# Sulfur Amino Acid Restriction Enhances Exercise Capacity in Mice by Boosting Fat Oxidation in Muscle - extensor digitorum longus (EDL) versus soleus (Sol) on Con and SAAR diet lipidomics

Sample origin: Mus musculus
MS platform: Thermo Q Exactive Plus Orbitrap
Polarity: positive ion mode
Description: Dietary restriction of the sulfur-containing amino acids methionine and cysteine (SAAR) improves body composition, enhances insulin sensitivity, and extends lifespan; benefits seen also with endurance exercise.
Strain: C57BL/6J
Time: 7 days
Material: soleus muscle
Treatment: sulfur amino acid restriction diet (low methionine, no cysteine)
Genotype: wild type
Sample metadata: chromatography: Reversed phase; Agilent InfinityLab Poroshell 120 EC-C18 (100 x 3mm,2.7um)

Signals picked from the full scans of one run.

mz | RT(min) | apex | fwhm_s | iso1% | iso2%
374.253 | 5.60 | 2.4e6 | 21 | - | -
454.228 | 5.62 | 3.4e5 | 18 | - | -
270.148 | 5.79 | 8.6e5 | 17 | - | -
277.140 | 5.79 | 4.5e5 | 17 | - | -
503.340 | 5.79 | 3.2e5 | 22 | - | -
818.437 | 5.81 | 3.8e5 | 28 | - | -
317.174 | 5.83 | 7.3e5 | 22 | - | -
601.283 | 5.83 | 6.0e5 | 46 | - | -
664.426 | 5.83 | 3.2e5 | 15 | - | -
425.214 | 5.86 | 7.4e5 | 68 | - | -
557.292 | 5.86 | 3.7e5 | 20 | - | -
603.298 | 5.88 | 6.8e5 | 50 | - | -
414.248 | 5.88 | 6.3e5 | 47 | - | -
577.377 | 5.88 | 4.0e5 | 20 | - | -
513.230 | 5.88 | 3.4e5 | 20 | - | -
530.332 | 5.90 | 9.6e5 | 104 | - | -
261.109 | 5.93 | 2.0e6 | 15 | - | -
536.342 | 5.93 | 1.4e6 | 71 | - | -
466.228 | 5.93 | 3.9e5 | 27 | - | -
610.306 | 5.93 | 3.4e5 | 27 | - | -
464.285 | 5.95 | 3.1e6 | 52 | 25 | -
287.163 | 5.95 | 4.7e5 | 20 | - | -
344.148 | 5.95 | 3.7e5 | 10 | - | -
631.329 | 5.95 | 3.2e5 | 15 | - | -
327.122 | 5.95 | 3.2e5 | 6 | - | -
527.246 | 5.97 | 5.4e5 | 43 | - | -
526.321 | 5.97 | 5.1e5 | 20 | - | -
433.298 | 5.97 | 4.1e5 | 24 | - | -
454.264 | 6.00 | 1.1e6 | 27 | - | -
422.201 | 6.00 | 3.7e5 | 27 | - | -
325.143 | 6.02 | 1.2e6 | 13 | - | -
360.180 | 6.02 | 9.2e5 | 13 | - | -
483.255 | 6.02 | 3.5e5 | 31 | - | -
457.241 | 6.02 | 3.4e5 | 31 | - | -
459.258 | 6.02 | 3.3e5 | 13 | - | -
416.263 | 6.04 | 2.3e6 | 32 | 21 | -
672.379 | 6.04 | 1.8e6 | 39 | 34 | -
504.280 | 6.04 | 1.0e6 | 56 | - | -
345.190 | 6.04 | 9.2e5 | 26 | - | -
520.275 | 6.04 | 8.1e5 | 67 | - | -
343.153 | 6.04 | 6.6e5 | 11 | - | -
332.206 | 6.04 | 5.4e5 | 18 | - | -
627.377 | 6.04 | 5.1e5 | 17 | - | -
558.326 | 6.04 | 4.4e5 | 15 | - | -
514.300 | 6.04 | 4.0e5 | 24 | - | -
598.343 | 6.07 | 2.9e6 | 40 | - | -
567.311 | 6.07 | 1.4e6 | 17 | - | -
394.221 | 6.07 | 1.3e6 | 35 | - | -
746.416 | 6.07 | 9.6e5 | 39 | - | -
668.348 | 6.07 | 6.7e5 | 50 | - | -
774.447 | 6.07 | 4.8e5 | 11 | - | -
642.369 | 6.09 | 2.6e6 | 43 | 32 | -
253.179 | 6.09 | 1.6e6 | 19 | - | -
716.406 | 6.09 | 1.4e6 | 42 | 38 | -
827.386 | 6.09 | 9.1e5 | 13 | - | -
594.311 | 6.09 | 8.5e5 | 64 | - | -
561.251 | 6.09 | 5.1e5 | 14 | - | -
443.263 | 6.09 | 3.6e5 | 10 | - | -
630.332 | 6.11 | 2.4e6 | 17 | - | -
704.368 | 6.11 | 1.4e6 | 17 | - | -
419.238 | 6.11 | 1.1e6 | 11 | - | -
342.190 | 6.11 | 9.3e5 | 22 | - | -
580.296 | 6.11 | 7.0e5 | 71 | - | -
778.405 | 6.11 | 6.9e5 | 13 | - | -
621.251 | 6.11 | 6.8e5 | 15 | - | -
291.159 | 6.11 | 5.4e5 | 31 | - | -
641.347 | 6.11 | 5.1e5 | 11 | - | -
553.341 | 6.11 | 3.7e5 | 24 | - | -
628.353 | 6.14 | 2.9e6 | 17 | 29 | -
753.350 | 6.14 | 2.2e6 | 15 | 34 | -
267.158 | 6.14 | 2.0e6 | 22 | - | -
441.209 | 6.14 | 1.9e6 | 45 | - | -
596.363 | 6.14 | 1.9e6 | 31 | 33 | -
638.338 | 6.14 | 1.6e6 | 72 | - | -
344.242 | 6.14 | 1.3e6 | 24 | - | -
523.294 | 6.14 | 9.8e5 | 42 | - | -
700.411 | 6.14 | 9.8e5 | 45 | - | -
490.264 | 6.14 | 9.8e5 | 81 | - | -
702.389 | 6.14 | 9.5e5 | 18 | - | -
599.346 | 6.14 | 9.4e5 | 33 | - | -
670.400 | 6.14 | 8.9e5 | 49 | - | -
400.305 | 6.14 | 7.3e5 | 103 | - | -
421.262 | 6.14 | 5.5e5 | 14 | - | -
757.440 | 6.14 | 5.2e5 | 14 | - | -
423.198 | 6.14 | 4.8e5 | 28 | - | -
742.384 | 6.14 | 4.6e5 | 31 | - | -
820.453 | 6.14 | 4.5e5 | 27 | - | -
576.300 | 6.14 | 4.2e5 | 36 | - | -
654.369 | 6.16 | 2.4e6 | 47 | 35 | -
656.384 | 6.16 | 2.2e6 | 25 | 39 | -
564.301 | 6.16 | 1.9e6 | 63 | - | -
896.468 | 6.16 | 1.9e6 | 14 | 48 | -
383.166 | 6.16 | 1.8e6 | 12 | - | -
626.374 | 6.16 | 1.6e6 | 45 | - | -
493.275 | 6.16 | 1.5e6 | 22 | - | -
578.317 | 6.16 | 1.2e6 | 64 | - | -
730.421 | 6.16 | 1.0e6 | 25 | - | -
547.214 | 6.16 | 9.8e5 | 18 | - | -
334.185 | 6.16 | 9.8e5 | 26 | - | -
506.259 | 6.16 | 9.4e5 | 43 | - | -
590.286 | 6.16 | 8.9e5 | 46 | - | -
327.216 | 6.16 | 8.4e5 | 26 | - | -
970.504 | 6.16 | 5.7e5 | 8 | - | -
399.237 | 6.16 | 5.0e5 | 60 | - | -
299.163 | 6.16 | 4.3e5 | 14 | - | -
530.295 | 6.16 | 4.2e5 | 15 | - | -
634.415 | 6.16 | 4.1e5 | 31 | - | -
728.405 | 6.18 | 1.5e6 | 46 | 37 | -
598.306 | 6.18 | 9.7e5 | 36 | - | -
802.442 | 6.18 | 9.2e5 | 43 | - | -
339.216 | 6.18 | 7.0e5 | 82 | - | -
733.360 | 6.18 | 5.0e5 | 15 | - | -
587.303 | 6.18 | 4.9e5 | 47 | - | -
643.328 | 6.18 | 4.9e5 | 36 | - | -
560.305 | 6.18 | 4.4e5 | 32 | - | -
738.389 | 6.18 | 4.0e5 | 6 | - | -
610.379 | 6.21 | 9.9e5 | 66 | - | -
700.374 | 6.21 | 7.5e5 | 40 | - | -
724.374 | 6.21 | 4.5e5 | 10 | - | -
652.353 | 6.23 | 1.2e6 | 64 | - | -
419.246 | 6.23 | 7.9e5 | 40 | - | -
330.227 | 6.23 | 4.9e5 | 40 | - | -
613.361 | 6.23 | 4.7e5 | 21 | - | -
627.297 | 6.23 | 4.3e5 | 40 | - | -
580.332 | 6.25 | 3.0e6 | 49 | 28 | -
663.319 | 6.25 | 2.6e6 | 24 | - | -
367.172 | 6.25 | 1.8e6 | 28 | - | -
573.287 | 6.25 | 1.5e6 | 57 | - | -
737.355 | 6.25 | 1.5e6 | 19 | 34 | -
880.473 | 6.25 | 1.1e6 | 17 | 45 | -
659.324 | 6.25 | 7.2e5 | 38 | - | -
409.226 | 6.25 | 6.4e5 | 19 | - | -
672.343 | 6.25 | 6.4e5 | 35 | - | -
401.216 | 6.25 | 5.8e5 | 19 | - | -
585.287 | 6.25 | 5.8e5 | 54 | - | -
758.416 | 6.25 | 5.3e5 | 33 | - | -
440.336 | 6.25 | 4.9e5 | 8 | - | -
513.230 | 6.25 | 4.4e5 | 18 | - | -
589.282 | 6.27 | 3.1e6 | 45 | - | -
806.437 | 6.27 | 2.7e6 | 18 | 39 | -
432.295 | 6.27 | 1.8e6 | 59 | - | -
341.231 | 6.27 | 1.4e6 | 14 | - | -
726.390 | 6.27 | 8.4e5 | 56 | - | -
811.392 | 6.27 | 6.7e5 | 17 | - | -
800.427 | 6.27 | 6.0e5 | 43 | - | -
684.416 | 6.27 | 5.7e5 | 72 | - | -
639.378 | 6.27 | 5.6e5 | 56 | - | -
878.458 | 6.27 | 5.4e5 | 14 | - | -
717.366 | 6.27 | 4.8e5 | 29 | - | -
400.232 | 6.27 | 4.2e5 | 10 | - | -
478.264 | 6.30 | 2.0e6 | 49 | - | -
612.358 | 6.30 | 1.7e6 | 43 | - | -
804.421 | 6.30 | 1.3e6 | 29 | 44 | -
398.289 | 6.30 | 9.7e5 | 28 | - | -
686.395 | 6.30 | 8.2e5 | 26 | - | -
714.426 | 6.30 | 5.6e5 | 22 | - | -
295.226 | 6.30 | 4.8e5 | 7 | - | -
511.251 | 6.30 | 4.6e5 | 45 | - | -
564.337 | 6.32 | 2.2e6 | 67 | 29 | -
316.247 | 6.32 | 2.2e6 | 11 | - | -
730.385 | 6.32 | 2.2e6 | 32 | 40 | -
666.405 | 6.32 | 1.7e6 | 61 | 34 | -
376.232 | 6.32 | 1.6e6 | 75 | - | -
712.411 | 6.32 | 1.3e6 | 56 | - | -
626.337 | 6.32 | 1.2e6 | 42 | - | -
450.321 | 6.32 | 1.1e6 | 15 | - | -
640.389 | 6.32 | 1.1e6 | 46 | - | -
664.322 | 6.32 | 7.8e5 | 25 | - | -
380.227 | 6.32 | 7.1e5 | 40 | - | -
790.442 | 6.32 | 6.6e5 | 38 | - | -
491.304 | 6.32 | 6.1e5 | 63 | - | -
569.292 | 6.32 | 4.8e5 | 12 | - | -
513.266 | 6.32 | 4.3e5 | 45 | - | -
506.296 | 6.34 | 3.1e6 | 57 | 25 | -
566.353 | 6.34 | 2.7e6 | 47 | 32 | -
325.200 | 6.34 | 1.8e6 | 68 | - | -
586.343 | 6.34 | 1.6e6 | 22 | 28 | -
499.251 | 6.34 | 1.3e6 | 61 | - | -
275.164 | 6.34 | 1.2e6 | 28 | - | -
580.368 | 6.34 | 1.2e6 | 56 | - | -
396.274 | 6.34 | 1.1e6 | 17 | - | -
473.178 | 6.34 | 9.1e5 | 19 | - | -
560.342 | 6.34 | 8.2e5 | 88 | - | -
438.321 | 6.34 | 6.4e5 | 21 | - | -
271.153 | 6.34 | 6.3e5 | 7 | - | -
782.416 | 6.34 | 5.6e5 | 52 | - | -
795.397 | 6.34 | 4.7e5 | 11 | - | -
424.305 | 6.37 | 2.0e6 | 19 | 24 | -
536.306 | 6.37 | 1.7e6 | 59 | 24 | -
638.374 | 6.37 | 1.7e6 | 65 | - | -
552.301 | 6.37 | 1.6e6 | 49 | - | -
647.324 | 6.37 | 1.5e6 | 43 | 34 | -
610.343 | 6.37 | 1.4e6 | 65 | - | -
378.248 | 6.37 | 9.0e5 | 22 | - | -
588.374 | 6.37 | 7.7e5 | 85 | - | -
517.262 | 6.37 | 6.0e5 | 17 | - | -
660.379 | 6.37 | 5.8e5 | 18 | - | -
589.321 | 6.37 | 5.5e5 | 14 | - | -
728.369 | 6.37 | 4.5e5 | 33 | - | -
538.321 | 6.39 | 3.0e6 | 24 | 27 | -
721.361 | 6.39 | 9.9e5 | 26 | - | -
616.353 | 6.39 | 7.6e5 | 31 | - | -
646.379 | 6.39 | 6.4e5 | 95 | - | -
735.340 | 6.39 | 4.4e5 | 22 | - | -
490.301 | 6.41 | 2.4e6 | 68 | - | -
530.317 | 6.41 | 1.7e6 | 13 | - | -
502.337 | 6.41 | 1.5e6 | 92 | - | -
429.248 | 6.41 | 1.5e6 | 10 | - | -
622.379 | 6.41 | 1.5e6 | 75 | - | -
594.348 | 6.41 | 1.4e6 | 75 | - | -
520.311 | 6.41 | 1.3e6 | 103 | - | -
590.353 | 6.41 | 1.3e6 | 86 | - | -
524.270 | 6.41 | 1.2e6 | 47 | - | -
620.363 | 6.41 | 1.1e6 | 77 | - | -
430.243 | 6.41 | 9.6e5 | 29 | - | -
594.384 | 6.41 | 9.2e5 | 24 | - | -
474.269 | 6.41 | 8.8e5 | 99 | - | -
304.211 | 6.41 | 8.7e5 | 21 | - | -
442.279 | 6.41 | 8.0e5 | 92 | - | -
786.447 | 6.41 | 7.4e5 | 50 | - | -
604.353 | 6.41 | 7.4e5 | 10 | - | -
661.303 | 6.41 | 7.3e5 | 40 | - | -
327.180 | 6.41 | 7.1e5 | 46 | - | -
425.253 | 6.41 | 7.0e5 | 102 | - | -
708.379 | 6.41 | 6.6e5 | 64 | - | -
441.247 | 6.41 | 6.4e5 | 71 | - | -
494.332 | 6.41 | 6.3e5 | 22 | - | -
654.333 | 6.41 | 6.0e5 | 61 | - | -
620.400 | 6.41 | 5.9e5 | 63 | - | -
705.367 | 6.41 | 5.8e5 | 38 | - | -
602.353 | 6.41 | 5.2e5 | 96 | - | -
858.469 | 6.41 | 5.2e5 | 31 | - | -
650.337 | 6.41 | 4.9e5 | 56 | - | -
550.286 | 6.41 | 4.9e5 | 11 | - | -
446.238 | 6.41 | 4.8e5 | 15 | - | -
701.335 | 6.41 | 4.8e5 | 67 | - | -
540.337 | 6.41 | 4.7e5 | 11 | - | -
637.362 | 6.41 | 4.2e5 | 19 | - | -
512.306 | 6.44 | 3.2e6 | 21 | 26 | -
542.316 | 6.44 | 1.8e6 | 25 | - | -
488.321 | 6.44 | 1.6e6 | 42 | - | -
550.358 | 6.44 | 1.5e6 | 35 | - | -
414.284 | 6.44 | 1.4e6 | 39 | - | -
520.348 | 6.44 | 1.2e6 | 32 | - | -
516.353 | 6.44 | 1.1e6 | 74 | - | -
546.327 | 6.44 | 1.1e6 | 89 | - | -
650.410 | 6.44 | 1.0e6 | 75 | - | -
684.379 | 6.44 | 9.7e5 | 56 | - | -
486.306 | 6.44 | 9.4e5 | 71 | - | -
740.442 | 6.44 | 9.2e5 | 57 | - | -
624.394 | 6.44 | 8.4e5 | 35 | - | -
468.331 | 6.44 | 7.7e5 | 53 | - | -
564.374 | 6.44 | 7.5e5 | 50 | - | -
724.447 | 6.44 | 7.2e5 | 47 | - | -
708.416 | 6.44 | 6.9e5 | 58 | - | -
662.410 | 6.44 | 6.6e5 | 67 | - | -
279.159 | 6.44 | 5.6e5 | 14 | - | -
411.237 | 6.44 | 4.7e5 | 10 | - | -
426.284 | 6.44 | 4.6e5 | 6 | - | -
632.363 | 6.44 | 4.5e5 | 8 | - | -
549.346 | 6.44 | 4.5e5 | 22 | - | -
358.258 | 6.44 | 4.5e5 | 15 | - | -
456.279 | 6.46 | 2.9e6 | 13 | - | -
576.374 | 6.46 | 1.5e6 | 46 | - | -
710.395 | 6.46 | 1.2e6 | 54 | - | -
466.300 | 6.46 | 7.8e5 | 25 | - | -
515.284 | 6.46 | 6.8e5 | 40 | - | -
443.225 | 6.46 | 6.8e5 | 19 | - | -
526.321 | 6.46 | 6.1e5 | 21 | - | -
434.311 | 6.46 | 5.2e5 | 18 | - | -
570.348 | 6.46 | 5.2e5 | 18 | - | -
436.290 | 6.46 | 4.9e5 | 14 | - | -
860.484 | 6.46 | 4.6e5 | 7 | - | -
468.280 | 6.48 | 2.6e6 | 18 | 20 | -
936.500 | 6.48 | 1.7e6 | 15 | 46 | -
867.419 | 6.48 | 8.0e5 | 18 | - | -
620.327 | 6.48 | 7.0e5 | 70 | - | -
496.311 | 6.48 | 7.0e5 | 42 | - | -
415.232 | 6.48 | 5.3e5 | 7 | - | -
524.342 | 6.48 | 5.0e5 | 6 | - | -
664.426 | 6.48 | 4.4e5 | 47 | - | -
508.348 | 6.48 | 4.0e5 | 13 | - | -
255.159 | 6.51 | 1.8e6 | 11 | - | -
636.358 | 6.51 | 1.3e6 | 71 | - | -
562.322 | 6.51 | 1.2e6 | 78 | - | -
678.405 | 6.51 | 7.6e5 | 91 | - | -
420.295 | 6.51 | 7.4e5 | 25 | - | -
634.343 | 6.51 | 6.9e5 | 61 | - | -
440.300 | 6.51 | 6.4e5 | 39 | - | -
757.440 | 6.51 | 5.7e5 | 22 | - | -
648.358 | 6.51 | 5.2e5 | 57 | - | -
376.212 | 6.53 | 2.1e6 | 24 | - | -
364.232 | 6.53 | 1.6e6 | 22 | - | -
446.311 | 6.53 | 1.5e6 | 42 | - | -
552.337 | 6.53 | 1.4e6 | 88 | - | -
634.379 | 6.53 | 8.0e5 | 71 | - | -
557.293 | 6.53 | 7.9e5 | 47 | - | -
608.400 | 6.53 | 5.3e5 | 25 | - | -
870.505 | 6.53 | 5.1e5 | 38 | - | -
588.337 | 6.53 | 5.0e5 | 100 | - | -
772.396 | 6.53 | 4.4e5 | 10 | - | -
489.325 | 6.53 | 4.2e5 | 11 | - | -
816.458 | 6.53 | 3.9e5 | 7 | - | -
548.306 | 6.55 | 1.6e6 | 88 | - | -
328.211 | 6.55 | 1.2e6 | 18 | - | -
652.390 | 6.55 | 1.0e6 | 50 | - | -
343.187 | 6.55 | 9.8e5 | 8 | - | -
562.358 | 6.55 | 9.8e5 | 97 | - | -
392.263 | 6.55 | 8.4e5 | 25 | - | -
452.284 | 6.55 | 7.2e5 | 27 | - | -
590.389 | 6.55 | 7.2e5 | 93 | - | -
542.368 | 6.55 | 6.9e5 | 77 | - | -
384.274 | 6.55 | 6.2e5 | 36 | - | -
634.416 | 6.55 | 6.1e5 | 74 | - | -
498.342 | 6.55 | 6.0e5 | 111 | - | -
464.321 | 6.55 | 5.9e5 | 18 | - | -
450.306 | 6.55 | 5.4e5 | 15 | - | -
478.338 | 6.55 | 5.2e5 | 60 | - | -
814.479 | 6.55 | 5.0e5 | 31 | - | -
409.219 | 6.55 | 4.7e5 | 21 | - | -
824.391 | 6.55 | 4.6e5 | 6 | - | -
627.298 | 6.55 | 4.2e5 | 11 | - | -
793.382 | 6.58 | 1.4e6 | 20 | 43 | -
460.326 | 6.58 | 1.2e6 | 54 | - | -
578.353 | 6.58 | 1.0e6 | 89 | - | -
530.368 | 6.58 | 6.4e5 | 82 | - | -
470.311 | 6.58 | 6.2e5 | 91 | - | -
664.353 | 6.58 | 4.5e5 | 17 | - | -
826.479 | 6.58 | 4.5e5 | 24 | - | -
382.243 | 6.60 | 2.2e6 | 15 | - | -
388.268 | 6.60 | 2.1e6 | 21 | - | -
442.316 | 6.60 | 2.0e6 | 29 | 24 | -
719.345 | 6.60 | 1.8e6 | 24 | 34 | -
488.285 | 6.60 | 1.1e6 | 84 | - | -
784.432 | 6.60 | 8.6e5 | 56 | - | -
534.291 | 6.60 | 8.6e5 | 70 | - | -
851.424 | 6.60 | 7.4e5 | 21 | - | -
631.330 | 6.60 | 7.1e5 | 54 | - | -
613.319 | 6.60 | 7.0e5 | 61 | - | -
680.421 | 6.60 | 6.9e5 | 78 | - | -
761.393 | 6.60 | 6.4e5 | 43 | - | -
904.511 | 6.60 | 5.3e5 | 21 | - | -
916.475 | 6.60 | 5.2e5 | 17 | - | -
860.448 | 6.60 | 5.1e5 | 39 | - | -
692.421 | 6.60 | 4.9e5 | 71 | - | -
840.459 | 6.60 | 4.8e5 | 29 | - | -
465.245 | 6.60 | 4.6e5 | 18 | - | -
904.475 | 6.60 | 4.1e5 | 7 | - | -
574.395 | 6.60 | 3.9e5 | 15 | - | -
394.243 | 6.62 | 3.2e6 | 14 | - | -
360.237 | 6.62 | 2.7e6 | 15 | - | -
342.263 | 6.62 | 2.4e6 | 10 | - | -
846.469 | 6.62 | 2.2e6 | 25 | 46 | -
606.348 | 6.62 | 1.8e6 | 79 | - | -
416.300 | 6.62 | 1.8e6 | 21 | - | -
478.300 | 6.62 | 1.6e6 | 91 | - | -
462.269 | 6.62 | 1.5e6 | 72 | - | -
281.174 | 6.62 | 1.5e6 | 13 | - | -
664.390 | 6.62 | 1.4e6 | 78 | 37 | -
712.374 | 6.62 | 1.4e6 | 63 | 35 | -
703.351 | 6.62 | 1.4e6 | 40 | - | -
504.316 | 6.62 | 1.4e6 | 92 | - | -
629.314 | 6.62 | 1.3e6 | 54 | - | -
668.385 | 6.62 | 1.3e6 | 60 | - | -
430.316 | 6.62 | 1.1e6 | 70 | - | -
920.505 | 6.62 | 1.1e6 | 24 | 49 | -
777.387 | 6.62 | 1.0e6 | 33 | 43 | -
514.337 | 6.62 | 9.6e5 | 57 | - | -
796.469 | 6.62 | 9.5e5 | 42 | - | -
786.411 | 6.62 | 8.9e5 | 52 | - | -
560.379 | 6.62 | 8.7e5 | 103 | - | -
830.474 | 6.62 | 8.5e5 | 52 | - | -
742.422 | 6.62 | 8.4e5 | 45 | - | -
706.437 | 6.62 | 8.1e5 | 52 | - | -
768.437 | 6.62 | 8.0e5 | 52 | - | -
518.296 | 6.62 | 7.7e5 | 85 | - | -
842.438 | 6.62 | 7.6e5 | 32 | - | -
399.141 | 6.62 | 7.3e5 | 15 | - | -
726.427 | 6.62 | 7.2e5 | 52 | - | -
918.490 | 6.62 | 7.2e5 | 32 | - | -
534.363 | 6.62 | 6.9e5 | 78 | - | -
687.356 | 6.62 | 6.9e5 | 64 | - | -
422.274 | 6.62 | 6.7e5 | 68 | - | -
544.348 | 6.62 | 6.6e5 | 102 | - | -
572.379 | 6.62 | 6.4e5 | 100 | - | -
528.353 | 6.62 | 6.3e5 | 79 | - | -
770.453 | 6.62 | 6.1e5 | 50 | - | -
618.384 | 6.62 | 6.0e5 | 95 | - | -
842.474 | 6.62 | 6.0e5 | 36 | - | -
381.226 | 6.62 | 5.9e5 | 89 | - | -
685.340 | 6.62 | 5.9e5 | 63 | - | -
798.448 | 6.62 | 5.7e5 | 46 | - | -
483.256 | 6.62 | 5.7e5 | 35 | - | -
413.253 | 6.62 | 5.7e5 | 8 | - | -
835.430 | 6.62 | 5.2e5 | 15 | - | -
704.421 | 6.62 | 5.1e5 | 68 | - | -
775.372 | 6.62 | 5.0e5 | 20 | - | -
482.347 | 6.62 | 4.9e5 | 71 | - | -
690.405 | 6.62 | 4.9e5 | 52 | - | -
710.432 | 6.62 | 4.9e5 | 36 | - | -
